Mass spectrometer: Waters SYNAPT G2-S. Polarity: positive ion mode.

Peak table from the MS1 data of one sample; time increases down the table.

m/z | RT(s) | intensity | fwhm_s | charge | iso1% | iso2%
733.548 | 578 | 3.2e2 | 7 | - | - | -
776.624 | 579 | 1.4e3 | 26 | 1 | 40 | -
797.554 | 579 | 4.1e2 | 24 | - | - | -
781.586 | 579 | 3.6e2 | 10 | - | - | -
483.218 | 579 | 2.9e2 | 24 | - | - | -
489.210 | 580 | 7.9e2 | 40 | - | - | -
593.421 | 580 | 7.6e2 | 8 | - | - | -
798.556 | 580 | 3.6e2 | 9 | - | - | -
815.708 | 580 | 3.4e2 | 50 | - | - | -
131.064 | 580 | 3.2e2 | 67 | - | - | -
732.601 | 581 | 3.8e2 | 6 | - | - | -
753.526 | 581 | 3.5e2 | 26 | - | - | -
549.410 | 582 | 2.2e3 | 6 | 1 | 24 | -
441.297 | 582 | 9.2e2 | 54 | - | - | -
737.556 | 582 | 6.0e2 | 14 | 1 | 75 | -
850.784 | 582 | 5.5e2 | 9 | - | - | -
705.505 | 582 | 5.5e2 | 6 | - | - | -
457.269 | 582 | 5.2e2 | 17 | - | - | -
801.692 | 582 | 4.1e2 | 14 | - | - | -
365.135 | 582 | 3.9e2 | 16 | - | - | -
841.659 | 582 | 3.4e2 | 15 | - | - | -
683.519 | 582 | 3.4e2 | 28 | - | - | -
841.723 | 582 | 3.3e2 | 9 | - | - | -
746.560 | 582 | 3.2e2 | 8 | - | - | -
325.213 | 582 | 3.1e2 | 16 | - | - | -
859.710 | 582 | 3.0e2 | 12 | - | - | -
829.680 | 582 | 3.0e2 | 15 | - | - | -
399.250 | 582 | 2.9e2 | 12 | - | - | -
423.324 | 583 | 8.2e2 | 5 | - | - | -
493.350 | 583 | 7.9e2 | 9 | - | - | -
820.657 | 583 | 4.6e2 | 14 | - | - | -
829.669 | 583 | 3.2e2 | 11 | - | - | -
844.683 | 583 | 2.9e2 | 16 | - | - | -
491.373 | 585 | 6.6e3 | 5 | - | - | -
371.163 | 585 | 5.0e2 | 10 | - | - | -
682.500 | 585 | 4.2e2 | 9 | - | - | -
403.110 | 585 | 3.8e2 | 10 | - | - | -
782.602 | 585 | 3.1e2 | 8 | - | - | -
920.686 | 586 | 5.0e3 | 4 | - | - | -
387.137 | 586 | 5.7e2 | 11 | - | - | -
772.573 | 586 | 4.6e2 | 9 | - | - | -
816.602 | 586 | 4.4e2 | 9 | - | - | -
421.351 | 586 | 3.5e2 | 36 | - | - | -
734.537 | 586 | 3.3e2 | 5 | - | - | -
598.627 | 586 | 3.0e2 | 29 | - | - | -
876.660 | 587 | 5.2e3 | 5 | 1 | 59 | -
688.484 | 587 | 1.5e3 | 23 | - | - | -
519.404 | 587 | 1.1e3 | 5 | 2 | 55 | -
510.890 | 587 | 6.9e2 | 6 | 2 | 70 | -
453.440 | 587 | 5.0e2 | 11 | - | - | -
864.676 | 587 | 4.5e2 | 60 | - | - | -
333.300 | 587 | 4.0e2 | 8 | - | - | -
777.541 | 587 | 3.3e2 | 31 | - | - | -
832.634 | 588 | 6.3e3 | 4 | - | - | -
728.552 | 588 | 6.8e2 | 11 | 1 | 66 | -
377.325 | 588 | 4.6e2 | 12 | - | - | -
551.502 | 588 | 4.0e2 | 11 | - | - | -
550.420 | 588 | 3.9e2 | 9 | - | - | -
821.663 | 588 | 3.6e2 | 17 | - | - | -
733.540 | 588 | 3.3e2 | 13 | - | - | -
788.609 | 589 | 5.7e3 | 4 | 1 | 40 | 13
644.457 | 589 | 1.4e3 | 36 | 1 | 37 | -
640.494 | 589 | 4.2e2 | 9 | 1 | 57 | -
794.607 | 589 | 3.9e2 | 16 | - | - | -
556.436 | 589 | 3.6e2 | 14 | - | - | -
744.582 | 590 | 4.8e3 | 4 | 1 | 43 | -
489.290 | 590 | 4.4e2 | 15 | - | - | -
831.672 | 590 | 4.4e2 | 14 | - | - | -
430.392 | 590 | 4.3e2 | 7 | - | - | -
591.385 | 590 | 3.6e2 | 11 | - | - | -
658.509 | 590 | 3.3e2 | 19 | - | - | -
700.556 | 591 | 3.4e3 | 3 | - | - | -
526.430 | 591 | 5.8e2 | 11 | - | - | -
593.347 | 591 | 3.5e2 | 8 | - | - | -
656.531 | 592 | 3.3e3 | 3 | - | - | -
614.483 | 592 | 5.2e2 | 12 | - | - | -
640.503 | 592 | 3.7e2 | 4 | 1 | 64 | -
512.379 | 592 | 3.6e2 | 43 | - | - | -
523.473 | 592 | 3.2e2 | 5 | - | - | -
612.504 | 593 | 3.3e3 | 3 | 1 | 22 | -
533.314 | 593 | 4.9e2 | 9 | - | - | -
829.721 | 593 | 4.5e2 | 23 | - | - | -
792.602 | 593 | 4.0e2 | 14 | - | - | -
365.136 | 593 | 3.8e2 | 5 | - | - | -
172.095 | 593 | 3.5e2 | 16 | - | - | -
551.339 | 593 | 2.9e2 | 14 | - | - | -
568.477 | 594 | 3.3e3 | 3 | - | - | -
406.330 | 594 | 8.1e2 | 4 | - | - | -
514.533 | 594 | 7.5e2 | 4 | - | - | -
843.692 | 594 | 5.3e2 | 12 | - | - | -
838.783 | 594 | 4.5e2 | 12 | - | - | -
727.533 | 594 | 3.6e2 | 13 | - | - | -
732.591 | 594 | 3.6e2 | 24 | - | - | -
420.344 | 594 | 3.4e2 | 10 | - | - | -
836.770 | 594 | 3.3e2 | 22 | - | - | -
325.272 | 594 | 3.2e2 | 9 | - | - | -
790.586 | 594 | 3.0e2 | 23 | - | - | -
709.500 | 594 | 3.0e2 | 11 | - | - | -
871.729 | 594 | 2.9e2 | 23 | - | - | -
524.451 | 595 | 2.4e3 | 3 | - | - | -
824.776 | 595 | 4.3e2 | 11 | - | - | -
870.648 | 595 | 4.0e2 | 20 | - | - | -
523.341 | 595 | 3.8e2 | 4 | - | - | -
789.638 | 595 | 3.6e2 | 18 | - | - | -
858.701 | 595 | 3.5e2 | 32 | - | - | -
759.551 | 595 | 2.9e2 | 17 | - | - | -
480.426 | 596 | 1.6e3 | 4 | - | - | -
351.141 | 596 | 3.2e2 | 42 | - | - | -
714.584 | 597 | 4.9e2 | 18 | - | - | -
693.528 | 597 | 3.8e2 | 42 | - | - | -
557.406 | 597 | 3.5e2 | 25 | - | - | -
533.376 | 597 | 3.4e2 | 6 | - | - | -
409.271 | 599 | 6.8e3 | 4 | - | - | -
129.055 | 599 | 8.4e2 | 6 | - | - | -
516.427 | 599 | 7.9e2 | 5 | - | - | -
539.912 | 599 | 6.8e2 | 6 | - | - | -
848.768 | 599 | 4.6e2 | 13 | - | - | -
870.744 | 599 | 4.5e2 | 22 | - | - | -
768.585 | 599 | 4.0e2 | 24 | - | - | -
896.767 | 599 | 3.9e2 | 12 | - | - | -
836.761 | 599 | 3.6e2 | 8 | - | - | -
811.758 | 599 | 3.4e2 | 11 | - | - | -
782.720 | 599 | 3.2e2 | 18 | - | - | -
851.785 | 599 | 3.1e2 | 18 | - | - | -
787.622 | 599 | 3.0e2 | 23 | - | - | -
686.548 | 599 | 3.0e2 | 14 | - | - | -
548.425 | 600 | 1.6e3 | 7 | 2 | 65 | -
1078.815 | 600 | 3.4e2 | 8 | - | - | -
347.315 | 601 | 5.9e2 | 8 | - | - | -
701.528 | 601 | 4.3e2 | 24 | - | - | -
705.507 | 602 | 7.0e2 | 5 | - | - | -
506.316 | 602 | 5.7e2 | 39 | - | - | -
522.384 | 602 | 5.7e2 | 20 | - | - | -
689.527 | 602 | 5.1e2 | 15 | - | - | -
829.667 | 602 | 4.8e2 | 12 | - | - | -
789.625 | 602 | 4.5e2 | 6 | - | - | -
550.416 | 602 | 4.0e2 | 9 | - | - | -
813.597 | 602 | 4.0e2 | 8 | - | - | -
846.710 | 602 | 3.8e2 | 9 | - | - | -
801.693 | 602 | 3.6e2 | 22 | - | - | -
1008.791 | 602 | 3.5e2 | 19 | 1 | 97 | -
839.285 | 602 | 3.5e2 | 4 | - | - | -
675.519 | 602 | 3.4e2 | 34 | - | - | -
816.711 | 602 | 3.3e2 | 38 | - | - | -
876.800 | 602 | 3.1e2 | 28 | - | - | -
754.570 | 602 | 3.1e2 | 9 | - | - | -
732.602 | 602 | 3.0e2 | 6 | - | - | -
806.725 | 602 | 3.0e2 | 19 | - | - | -
815.655 | 603 | 6.1e2 | 10 | - | - | -
395.206 | 603 | 5.4e2 | 16 | - | - | -
811.590 | 603 | 5.0e2 | 14 | - | - | -
720.520 | 603 | 4.9e2 | 21 | - | - | -
795.611 | 603 | 4.9e2 | 10 | - | - | -
769.593 | 603 | 4.6e2 | 22 | 1 | 54 | -
703.545 | 603 | 4.4e2 | 29 | - | - | -
704.543 | 603 | 4.1e2 | 15 | - | - | -
898.779 | 603 | 3.4e2 | 15 | - | - | -
313.185 | 603 | 3.4e2 | 63 | - | - | -
856.689 | 603 | 3.3e2 | 13 | - | - | -
919.714 | 603 | 3.3e2 | 18 | - | - | -
661.536 | 603 | 3.0e2 | 28 | - | - | -
391.342 | 604 | 5.8e2 | 12 | - | - | -
811.577 | 604 | 4.7e2 | 4 | - | - | -
654.516 | 604 | 4.4e2 | 6 | - | - | -
171.151 | 604 | 4.0e2 | 11 | - | - | -
752.559 | 604 | 3.2e2 | 5 | - | - | -
783.601 | 604 | 3.0e2 | 19 | - | - | -
357.212 | 605 | 6.2e2 | 53 | - | - | -
869.702 | 605 | 4.3e2 | 31 | - | - | -
583.408 | 605 | 4.2e2 | 11 | - | - | -
408.368 | 605 | 3.0e2 | 6 | - | - | -
311.295 | 606 | 6.5e2 | 6 | - | - | -
689.490 | 606 | 5.2e2 | 12 | 1 | 54 | -
796.609 | 606 | 4.0e2 | 7 | - | - | -
323.059 | 606 | 3.8e2 | 27 | - | - | -
335.167 | 606 | 3.6e2 | 19 | - | - | -
923.744 | 606 | 3.3e2 | 22 | - | - | -
570.452 | 606 | 3.2e2 | 19 | - | - | -
600.431 | 607 | 1.3e3 | 67 | - | - | -
621.374 | 607 | 8.7e2 | 6 | - | - | -
716.553 | 607 | 4.9e2 | 9 | - | - | -
705.499 | 607 | 4.5e2 | 9 | - | - | -
452.394 | 607 | 4.4e2 | 6 | - | - | -
605.399 | 607 | 4.0e2 | 9 | - | - | -
467.457 | 607 | 3.8e2 | 6 | - | - | -
439.342 | 607 | 3.7e2 | 6 | - | - | -
859.710 | 607 | 3.6e2 | 10 | - | - | -
485.302 | 607 | 3.1e2 | 17 | - | - | -
584.472 | 608 | 1.1e3 | 9 | - | - | -
466.533 | 608 | 1.0e3 | 5 | - | - | -
496.420 | 608 | 9.4e2 | 7 | - | - | -
435.368 | 608 | 5.2e2 | 6 | - | - | -
672.525 | 608 | 4.9e2 | 10 | 1 | 59 | -
717.557 | 608 | 4.0e2 | 5 | - | - | -
698.588 | 608 | 3.4e2 | 7 | - | - | -
540.447 | 609 | 1.9e3 | 7 | 1 | 19 | -
628.499 | 609 | 1.1e3 | 7 | 1 | 51 | -
814.577 | 609 | 4.1e2 | 16 | - | - | -
691.488 | 609 | 3.8e2 | 24 | - | - | -
551.499 | 609 | 3.3e2 | 20 | - | - | -
790.648 | 609 | 3.2e2 | 26 | - | - | -
732.597 | 609 | 3.2e2 | 7 | - | - | -
855.679 | 609 | 3.1e2 | 12 | - | - | -
908.697 | 609 | 3.0e2 | 19 | - | - | -
814.591 | 610 | 4.9e2 | 29 | - | - | -
793.580 | 610 | 4.1e2 | 8 | - | - | -
871.713 | 611 | 4.5e2 | 22 | 1 | 55 | -
494.353 | 611 | 3.3e2 | 15 | - | - | -
563.395 | 611 | 3.1e2 | 10 | - | - | -
338.342 | 612 | 2.5e3 | 5 | - | - | -
577.445 | 612 | 2.2e3 | 8 | 2 | 67 | -
776.536 | 612 | 5.6e2 | 17 | - | - | -
568.932 | 612 | 5.5e2 | 8 | 2 | 53 | -
815.595 | 612 | 4.3e2 | 14 | - | - | -
383.314 | 612 | 3.2e2 | 21 | - | - | -
769.544 | 613 | 1.9e3 | 4 | 1 | 53 | -
791.557 | 613 | 1.4e3 | 5 | - | - | -
688.488 | 613 | 8.6e2 | 11 | - | - | -
820.652 | 613 | 4.2e2 | 21 | - | - | -
783.603 | 613 | 3.5e2 | 8 | - | - | -
898.789 | 613 | 3.3e2 | 9 | - | - | -
523.471 | 613 | 3.1e2 | 21 | - | - | -
539.358 | 613 | 3.0e2 | 23 | - | - | -
747.533 | 615 | 4.8e3 | 4 | - | - | -
473.398 | 615 | 1.9e3 | 9 | 1 | 44 | -
824.770 | 615 | 7.5e2 | 16 | - | - | -
411.345 | 615 | 6.5e2 | 4 | - | - | -
323.059 | 615 | 5.9e2 | 27 | - | - | -
808.739 | 615 | 5.5e2 | 9 | - | - | -
621.361 | 615 | 5.4e2 | 15 | - | - | -
850.789 | 615 | 5.3e2 | 12 | - | - | -
517.333 | 615 | 4.6e2 | 11 | - | - | -
677.461 | 615 | 4.0e2 | 7 | - | - | -
796.730 | 615 | 3.8e2 | 12 | - | - | -
830.669 | 615 | 3.7e2 | 26 | - | - | -
733.534 | 615 | 3.7e2 | 19 | - | - | -
337.105 | 615 | 3.5e2 | 31 | - | - | -
849.773 | 615 | 3.4e2 | 13 | - | - | -
832.682 | 615 | 3.1e2 | 35 | - | - | -
799.678 | 615 | 3.0e2 | 28 | - | - | -
725.519 | 616 | 5.4e3 | 5 | 2 | 85 | -
511.354 | 616 | 1.6e3 | 8 | 1 | 38 | -
727.543 | 616 | 3.7e2 | 22 | - | - | -
570.458 | 616 | 2.9e2 | 8 | - | - | -
612.555 | 617 | 1.2e3 | 5 | 1 | 40 | -
705.507 | 617 | 6.0e2 | 8 | 1 | 59 | -
817.675 | 617 | 4.0e2 | 13 | - | - | -
719.520 | 617 | 3.9e2 | 16 | - | - | -
621.451 | 617 | 2.9e2 | 13 | - | - | -
817.652 | 618 | 3.2e2 | 11 | - | - | -
843.686 | 619 | 4.5e2 | 6 | - | - | -
660.984 | 620 | 1.2e3 | 4 | - | - | -
522.596 | 620 | 5.1e2 | 41 | - | - | -
822.755 | 620 | 4.7e2 | 10 | - | - | -
522.390 | 620 | 3.1e2 | 18 | - | - | -
194.117 | 620 | 3.0e2 | 14 | - | - | -
701.521 | 621 | 4.0e2 | 10 | - | - | -
537.487 | 621 | 3.7e2 | 26 | - | - | -
789.640 | 621 | 3.2e2 | 11 | - | - | -
696.649 | 622 | 1.9e3 | 8 | 1 | 32 | -
420.345 | 622 | 1.1e3 | 4 | - | - | -
860.607 | 622 | 7.0e2 | 13 | - | - | -
172.094 | 622 | 3.4e2 | 38 | - | - | -
584.927 | 623 | 2.0e3 | 4 | - | - | -
697.651 | 623 | 7.8e2 | 9 | - | - | -
419.316 | 623 | 7.4e2 | 9 | - | - | -
517.330 | 623 | 3.6e2 | 8 | - | - | -
829.726 | 623 | 3.5e2 | 16 | 1 | 47 | -
731.522 | 623 | 3.4e2 | 13 | - | - | -
705.517 | 623 | 3.3e2 | 13 | - | - | -
483.220 | 623 | 3.2e2 | 56 | - | - | -
703.496 | 623 | 3.1e2 | 12 | - | - | -
563.418 | 624 | 1.5e3 | 4 | - | - | -
642.517 | 624 | 3.3e2 | 9 | - | - | -
350.255 | 624 | 3.0e2 | 27 | - | - | -
638.566 | 624 | 3.0e2 | 10 | - | - | -
583.403 | 625 | 4.5e2 | 9 | - | - | -
516.430 | 625 | 3.9e2 | 5 | - | - | -
540.902 | 626 | 3.6e3 | 4 | 2 | 70 | -
601.436 | 626 | 5.2e2 | 30 | - | - | -
875.578 | 626 | 3.1e2 | 11 | 1 | 88 | -
554.461 | 626 | 3.0e2 | 16 | - | - | -
731.580 | 626 | 2.9e2 | 15 | - | - | -
518.888 | 627 | 4.6e3 | 3 | 2 | 66 | -
606.466 | 627 | 2.5e3 | 9 | 2 | 66 | -
684.202 | 627 | 1.9e3 | 15 | 1 | 60 | 55
859.605 | 627 | 9.2e2 | 16 | - | - | -
459.278 | 627 | 6.1e2 | 10 | - | - | -
801.692 | 627 | 4.0e2 | 14 | - | - | -
844.681 | 627 | 3.6e2 | 5 | - | - | -
187.144 | 627 | 3.2e2 | 62 | - | - | -
747.558 | 627 | 3.2e2 | 11 | - | - | -
688.202 | 627 | 2.9e2 | 10 | - | - | -
496.876 | 628 | 4.4e3 | 4 | 2 | 58 | -
992.742 | 628 | 2.2e3 | 4 | - | - | -
822.751 | 628 | 4.4e2 | 15 | - | - | -
700.570 | 628 | 3.6e2 | 17 | - | - | -
1002.716 | 628 | 3.4e2 | 10 | - | - | -
304.970 | 628 | 3.1e2 | 15 | - | - | -
598.626 | 628 | 3.1e2 | 20 | - | - | -
421.352 | 628 | 3.0e2 | 23 | - | - | -
952.733 | 628 | 2.9e2 | 48 | - | - | -
948.718 | 629 | 3.2e3 | 4 | 1 | 46 | 17
1002.729 | 629 | 9.4e2 | 10 | 1 | 51 | -
323.056 | 629 | 6.2e2 | 8 | - | - | -
430.389 | 629 | 4.4e2 | 38 | - | - | -
857.707 | 629 | 4.0e2 | 23 | - | - | -
823.757 | 629 | 4.0e2 | 16 | - | - | -
512.379 | 629 | 3.6e2 | 29 | - | - | -
598.456 | 629 | 3.2e2 | 13 | - | - | -
598.489 | 629 | 3.1e2 | 12 | - | - | -
709.414 | 629 | 3.0e2 | 9 | - | - | -
474.862 | 631 | 2.2e3 | 4 | 2 | 79 | -
666.638 | 631 | 9.0e2 | 8 | 1 | 47 | -
686.203 | 631 | 8.1e2 | 8 | 1 | 38 | -
810.751 | 631 | 7.5e2 | 6 | 1 | 45 | -
789.634 | 631 | 5.6e2 | 8 | - | - | -
594.368 | 631 | 5.0e2 | 15 | - | - | -
677.511 | 631 | 4.1e2 | 27 | - | - | -
665.385 | 631 | 3.8e2 | 20 | - | - | -
841.723 | 631 | 3.7e2 | 9 | - | - | -
830.675 | 631 | 3.5e2 | 17 | - | - | -
825.766 | 631 | 3.4e2 | 24 | - | - | -
149.024 | 631 | 3.3e2 | 19 | - | - | -
801.636 | 631 | 3.3e2 | 24 | - | - | -
809.742 | 631 | 3.1e2 | 6 | - | - | -
335.126 | 631 | 3.0e2 | 10 | - | - | -
549.487 | 631 | 3.0e2 | 8 | - | - | -
904.690 | 632 | 4.6e3 | 5 | 1 | 51 | -
509.318 | 632 | 4.8e2 | 11 | - | - | -
215.126 | 632 | 3.6e2 | 27 | - | - | -
489.294 | 632 | 3.4e2 | 10 | - | - | -
566.396 | 632 | 3.2e2 | 10 | - | - | -
860.665 | 633 | 5.6e3 | 4 | 1 | 35 | 10
958.702 | 633 | 1.9e3 | 9 | 1 | 71 | 28
481.473 | 633 | 4.3e2 | 8 | - | - | -
745.541 | 633 | 3.2e2 | 32 | - | - | -
923.740 | 633 | 3.1e2 | 13 | - | - | -
816.639 | 634 | 3.8e3 | 4 | - | - | -
818.640 | 634 | 8.7e2 | 8 | - | - | -
542.564 | 634 | 5.7e2 | 5 | - | - | -
447.404 | 635 | 1.1e3 | 5 | 1 | 32 | -
733.534 | 635 | 4.1e2 | 8 | - | - | -
700.515 | 635 | 2.9e2 | 18 | - | - | -
772.613 | 636 | 3.8e3 | 3 | - | - | -
914.676 | 636 | 3.7e3 | 9 | 1 | 56 | 14
891.583 | 636 | 6.0e2 | 10 | - | - | -
902.815 | 636 | 3.1e2 | 8 | - | - | -
570.454 | 636 | 2.9e2 | 22 | - | - | -
728.587 | 637 | 3.0e3 | 3 | 1 | 32 | -
217.105 | 637 | 4.1e2 | 26 | - | - | -
870.650 | 638 | 5.7e3 | 10 | 1 | 49 | 16
742.619 | 638 | 4.2e2 | 26 | - | - | -
935.607 | 638 | 4.0e2 | 9 | 1 | 52 | -
434.360 | 638 | 3.1e2 | 7 | - | - | -
684.560 | 639 | 1.8e3 | 4 | 1 | 43 | 31
891.573 | 639 | 7.6e2 | 9 | - | - | -
959.716 | 639 | 5.1e2 | 7 | - | - | -
701.529 | 639 | 3.8e2 | 60 | - | - | -
640.536 | 640 | 1.8e3 | 4 | - | - | -
455.308 | 640 | 4.5e2 | 11 | - | - | -
822.741 | 640 | 4.5e2 | 11 | - | - | -
777.535 | 640 | 3.2e2 | 29 | - | - | -
747.568 | 640 | 3.1e2 | 12 | - | - | -
635.485 | 641 | 1.7e3 | 4 | - | - | -
871.643 | 641 | 1.3e3 | 12 | - | - | -
847.553 | 641 | 1.2e3 | 8 | 1 | 64 | -
489.209 | 641 | 6.4e2 | 51 | 1 | 34 | -
199.180 | 641 | 4.3e2 | 32 | - | - | -
758.219 | 642 | 9.0e2 | 23 | - | - | -
830.662 | 642 | 3.1e2 | 9 | - | - | -
872.720 | 642 | 3.0e2 | 7 | - | - | -
899.783 | 642 | 3.0e2 | 14 | - | - | -
963.709 | 643 | 2.2e3 | 4 | - | - | -
803.527 | 643 | 1.1e3 | 11 | 1 | 49 | 28
361.365 | 643 | 7.3e2 | 20 | - | - | -
702.532 | 643 | 4.3e2 | 23 | - | - | -
614.481 | 643 | 4.0e2 | 9 | - | - | -
613.177 | 643 | 3.8e2 | 7 | - | - | -
787.548 | 643 | 3.4e2 | 13 | - | - | -
832.682 | 643 | 3.3e2 | 14 | - | - | -
909.704 | 643 | 3.2e2 | 22 | - | - | -
635.487 | 644 | 2.7e3 | 7 | 2 | 64 | -
447.404 | 644 | 9.0e2 | 7 | - | - | -
638.482 | 644 | 4.9e2 | 33 | - | - | -
355.287 | 644 | 4.2e2 | 15 | - | - | -
439.194 | 644 | 3.4e2 | 82 | - | - | -
839.287 | 644 | 3.1e2 | 20 | 2 | 95 | -
151.097 | 644 | 3.0e2 | 33 | - | - | -
471.288 | 645 | 8.8e2 | 6 | 1 | 30 | -
787.555 | 645 | 8.5e2 | 5 | 1 | 37 | -
871.706 | 645 | 4.7e2 | 15 | - | - | -
859.725 | 645 | 3.6e2 | 19 | - | - | -
814.583 | 645 | 3.3e2 | 16 | - | - | -
727.538 | 645 | 3.3e2 | 56 | - | - | -
792.597 | 645 | 3.2e2 | 22 | - | - | -
804.521 | 645 | 3.0e2 | 11 | - | - | -
717.506 | 645 | 2.9e2 | 31 | - | - | -
864.597 | 645 | 2.9e2 | 11 | - | - | -
610.183 | 647 | 4.0e3 | 7 | 1 | 58 | 44
